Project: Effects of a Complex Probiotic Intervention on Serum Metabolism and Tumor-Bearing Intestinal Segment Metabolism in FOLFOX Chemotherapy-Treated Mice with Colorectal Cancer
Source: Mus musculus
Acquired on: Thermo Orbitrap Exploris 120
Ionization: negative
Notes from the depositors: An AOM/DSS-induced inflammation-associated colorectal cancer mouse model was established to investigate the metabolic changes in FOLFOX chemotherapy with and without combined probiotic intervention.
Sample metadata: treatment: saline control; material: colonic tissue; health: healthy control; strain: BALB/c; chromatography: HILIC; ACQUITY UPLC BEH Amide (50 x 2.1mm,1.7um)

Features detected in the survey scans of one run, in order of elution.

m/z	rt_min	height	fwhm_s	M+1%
241.057	1.89	7.3e5	3	-
352.049	1.89	6.1e5	3	-
402.043	1.89	4.6e5	17	-
610.370	1.89	4.5e5	3	-
187.001	1.89	4.1e5	3	-
305.046	1.89	4.1e5	4	-
702.346	1.89	3.9e5	3	-
548.295	1.89	3.8e5	3	-
728.361	1.89	3.5e5	4	-
78.263	1.89	3.4e5	3	-
718.379	1.89	2.3e5	4	-
658.392	1.90	1.5e6	5	33
687.185	1.90	1.4e6	3	-
571.128	1.90	1.2e6	3	28
303.049	1.90	1.1e6	4	-
557.134	1.90	1.0e6	3	30
573.105	1.90	9.8e5	3	-
998.456	1.90	7.3e5	3	-
594.410	1.90	6.0e5	4	-
478.096	1.90	5.1e5	4	-
841.188	1.90	4.5e5	3	-
825.214	1.90	4.2e5	3	-
637.307	1.90	3.9e5	3	-
339.073	1.90	3.0e5	3	-
459.257	1.90	2.2e5	3	-
248.972	1.90	2.2e5	7	-
748.387	1.91	1.7e6	3	42
379.085	1.91	1.6e6	5	21
762.403	1.91	1.5e6	4	37
395.059	1.91	1.5e6	5	-
291.056	1.91	7.5e5	4	-
135.032	1.91	6.9e5	3	-
557.318	1.91	6.8e5	5	-
852.433	1.91	6.1e5	3	-
926.471	1.91	5.0e5	3	-
746.177	1.91	4.8e5	3	-
235.108	1.91	4.1e5	3	-
825.398	1.91	3.1e5	3	-
352.088	1.91	2.8e5	5	-
293.149	1.91	2.2e5	6	-
506.323	1.91	2.0e5	3	-
520.375	1.91	1.7e5	3	-
837.434	1.92	1.5e6	4	-
221.011	1.92	1.2e6	5	-
632.340	1.92	8.9e5	4	28
115.021	1.92	8.2e5	7	-
622.407	1.92	6.4e5	3	-
307.033	1.92	5.6e5	5	-
189.055	1.92	5.6e5	5	-
810.416	1.92	4.4e5	5	-
592.395	1.92	4.0e5	3	-
746.372	1.92	3.9e5	4	45
1105.517	1.92	3.9e5	3	-
86.050	1.92	2.9e5	3	-
492.344	1.94	2.0e6	3	26
1103.759	1.94	1.2e6	3	73
265.118	1.94	1.2e6	3	-
708.404	1.94	7.7e5	3	-
494.360	1.94	4.3e5	3	-
724.377	1.94	3.7e5	3	-
1076.725	1.94	2.5e5	3	-
114.025	1.94	1.7e5	4	-
217.011	1.95	1.5e6	7	-
215.139	1.95	1.4e6	3	-
971.679	1.95	8.9e5	3	55
1077.741	1.95	8.7e5	3	-
478.327	1.95	6.6e5	4	-
1016.504	1.95	6.1e5	2	44
720.356	1.95	4.5e5	3	-
839.453	1.95	4.4e5	4	-
1000.472	1.95	3.4e5	6	-
772.423	1.95	3.4e5	3	-
969.665	1.95	2.8e5	5	-
760.424	1.95	2.1e5	3	-
552.365	1.96	1.3e6	3	30
490.328	1.96	9.5e5	4	26
811.419	1.96	6.2e5	5	59
632.376	1.96	5.9e5	3	-
488.312	1.96	4.6e5	4	-
618.361	1.96	4.6e5	3	-
476.276	1.96	4.3e5	4	-
293.113	1.96	3.5e5	3	-
1050.710	1.96	2.6e5	3	-
516.320	1.97	8.6e5	4	32
1051.726	1.97	7.5e5	3	-
494.323	1.97	6.7e5	3	27
241.092	1.97	5.4e5	3	-
579.375	1.97	3.5e5	3	-
682.389	1.97	3.5e5	3	-
655.355	1.97	3.0e5	3	-
727.412	1.97	3.0e5	3	-
698.362	1.97	2.5e5	3	-
658.354	1.97	2.0e5	3	-
527.308	1.98	1.3e6	3	22
171.027	1.98	1.2e6	8	-
943.650	1.98	1.1e6	7	54
576.326	1.98	1.1e6	3	26
656.338	1.98	1.0e6	3	32
592.299	1.98	6.9e5	3	37
541.325	1.98	6.9e5	4	-
